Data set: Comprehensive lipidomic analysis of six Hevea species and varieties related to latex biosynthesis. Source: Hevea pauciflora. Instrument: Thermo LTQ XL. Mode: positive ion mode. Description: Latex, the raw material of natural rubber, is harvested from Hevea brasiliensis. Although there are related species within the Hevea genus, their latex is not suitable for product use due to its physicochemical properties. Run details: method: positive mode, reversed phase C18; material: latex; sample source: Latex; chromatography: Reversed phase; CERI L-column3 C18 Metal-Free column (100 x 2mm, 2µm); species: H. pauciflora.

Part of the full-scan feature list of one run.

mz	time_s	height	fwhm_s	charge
209.0	8	2.0e3	7	-
429.1	12	4.6e3	15	-
355.1	13	7.8e3	17	-
281.1	21	4.1e3	27	-
341.1	23	3.8e3	18	-
281.1	32	2.0e3	4	-
1129.9	37	5.9e3	31	-
1146.6	39	2.6e3	25	-
219.2	39	1.8e3	9	-
1163.6	42	2.1e3	3	-
1181.1	43	2.0e3	6	-
341.1	45	4.5e3	25	-
281.0	46	4.0e3	18	-
223.2	46	1.6e3	6	-
223.0	51	2.1e3	5	-
219.2	53	1.9e3	9	-
1163.6	53	1.7e3	5	-
221.1	56	4.0e3	44	-
359.0	56	3.6e3	60	-
1129.9	58	5.8e3	25	-
341.1	58	3.5e3	7	-
203.2	58	1.5e3	3	-
341.1	63	3.1e3	6	-
219.6	63	1.4e3	5	-
629.4	68	3.6e3	11	-
281.1	68	2.0e3	13	-
499.4	70	7.5e3	7	-
385.3	70	3.3e3	22	-
643.4	70	2.5e3	12	-
503.1	73	3.4e3	36	-
743.4	78	8.4e3	15	-
298.2	78	5.3e3	13	-
768.5	82	5.2e3	30	-
757.4	82	2.7e3	12	-
202.1	86	3.5e3	19	-
1146.6	90	2.6e3	35	-
503.3	92	4.9e3	26	-
884.6	92	2.0e3	16	-
202.1	93	2.4e3	8	-
467.3	95	3.6e3	11	-
